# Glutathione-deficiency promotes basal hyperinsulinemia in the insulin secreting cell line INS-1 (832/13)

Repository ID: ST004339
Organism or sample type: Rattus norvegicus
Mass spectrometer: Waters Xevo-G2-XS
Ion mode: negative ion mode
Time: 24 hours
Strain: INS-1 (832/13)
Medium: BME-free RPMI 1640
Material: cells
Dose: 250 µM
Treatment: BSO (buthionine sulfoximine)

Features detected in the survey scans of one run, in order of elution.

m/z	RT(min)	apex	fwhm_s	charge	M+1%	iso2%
325.183	7.78	2.5e4	11	-	-	-
639.554	7.78	2.0e4	2	-	-	-
639.304	7.78	1.4e4	2	2	105	-
264.473	7.78	8.5e3	4	-	-	-
311.168	7.78	7.9e3	11	1	22	-
392.901	7.78	7.4e3	4	-	-	-
312.463	7.78	6.5e3	4	2	28	-
559.908	7.78	6.4e3	4	-	-	-
320.978	7.78	6.3e3	5	-	-	-
1089.510	7.78	6.1e3	2	2	111	-
352.923	7.79	7.7e4	2	1	6	-
402.010	7.79	5.5e4	3	-	-	-
1012.986	7.79	5.2e4	3	1	22	7
370.934	7.79	4.5e4	3	-	-	-
1034.962	7.79	3.0e4	4	1	30	19
248.960	7.79	2.6e4	3	-	-	-
176.935	7.79	2.2e4	4	-	-	-
426.229	7.79	2.1e4	3	-	-	-
134.046	7.79	1.9e4	3	1	7	-
256.903	7.79	1.4e4	3	-	-	-
511.630	7.79	1.2e4	3	-	-	-
450.898	7.79	8.6e3	2	-	-	-
529.957	7.79	6.6e3	4	-	-	-
1138.542	7.79	6.4e3	2	2	122	-
437.140	7.79	5.7e3	3	-	-	-
516.971	7.79	7.0e4	3	1	20	-
507.619	7.79	6.8e4	3	-	-	-
487.978	7.79	6.3e4	3	1	9	-
158.924	7.79	4.3e4	4	-	-	-
517.473	7.79	2.0e4	3	2	69	-
339.939	7.79	1.7e4	2	-	-	-
990.153	7.79	1.3e4	2	3	178	-
621.798	7.79	1.1e4	3	2	45	-
510.446	7.79	1.0e4	2	-	-	-
621.543	7.79	9.6e3	2	2	91	-
272.958	7.79	9.2e3	3	-	-	-
270.918	7.79	8.2e3	3	-	-	-
585.956	7.79	5.9e3	3	-	-	-
408.216	7.79	5.3e3	3	-	-	-
96.962	7.80	1.7e4	3	-	-	-
621.793	7.80	1.1e4	2	2	46	-
482.969	7.80	1.1e4	2	-	-	-
607.921	7.80	6.8e3	4	1	25	-
543.941	7.80	6.0e3	6	1	14	-
231.976	7.80	5.0e3	5	-	-	-
547.944	7.80	6.1e4	4	1	12	11
565.954	7.80	3.3e4	4	1	15	7
1153.539	7.80	2.5e4	2	2	115	-
768.691	7.80	7.2e3	2	3	115	-
1056.946	7.80	5.9e3	4	1	38	-
503.997	7.81	5.1e3	5	-	-	-
387.105	7.81	4.3e4	2	1	16	-
386.928	7.81	1.6e4	2	-	-	-
373.088	7.81	1.2e4	2	1	17	-
340.993	7.81	5.7e3	2	-	-	-
329.096	7.81	5.7e3	1	-	-	-
1084.876	7.82	7.2e4	2	3	194	-
241.013	7.82	2.1e4	3	-	-	-
813.904	7.82	1.7e4	2	-	-	-
813.401	7.82	1.1e4	3	1	50	-
236.901	7.82	6.2e3	2	-	-	-
416.966	7.82	5.8e3	2	-	-	-
579.580	7.82	6.6e4	1	-	-	-
580.593	7.82	3.4e4	1	-	-	-
580.474	7.82	2.8e4	1	-	-	-
580.729	7.82	2.5e4	1	-	-	-
813.651	7.82	1.9e4	2	2	57	-
384.984	7.82	1.4e4	2	-	-	-
788.850	7.82	1.2e4	2	2	92	-
421.057	7.82	8.1e3	2	-	-	-
323.027	7.82	6.5e3	2	-	-	-
802.370	7.82	6.4e3	2	3	110	-
650.719	7.82	5.8e3	2	-	-	-
405.116	7.83	6.8e4	3	1	13	3
620.053	7.83	3.7e4	2	1	16	-
391.098	7.83	2.1e4	3	1	17	-
347.108	7.83	7.0e3	3	1	20	-
802.189	7.83	4.9e3	2	-	-	-
409.108	7.83	7.4e4	3	1	14	3
96.968	7.83	9.1e3	5	-	-	-
762.280	7.83	8.0e3	2	-	-	-
136.963	7.83	7.2e3	14	-	-	-
1187.098	7.83	5.6e3	3	-	-	-
610.113	7.84	1.1e4	2	1	25	-
191.270	7.84	7.9e3	2	-	-	-
349.054	7.84	7.3e3	2	-	-	-
705.257	7.84	6.4e3	1	-	-	-
425.079	7.84	6.5e4	2	-	-	-
294.082	7.84	3.8e4	2	-	-	-
702.071	7.84	1.2e4	3	1	32	18
495.112	7.84	1.1e4	2	-	-	-
1044.171	7.84	1.0e4	2	3	165	-
308.099	7.84	1.0e4	2	1	18	-
756.257	7.84	7.2e3	2	-	-	-
866.744	7.84	7.2e3	2	3	113	-
680.068	7.85	2.2e4	2	1	7	-
679.814	7.85	1.4e4	2	2	120	-
951.941	7.85	1.0e4	2	2	90	-
680.569	7.85	8.6e3	2	-	-	-
1067.538	7.85	7.9e3	3	-	-	-
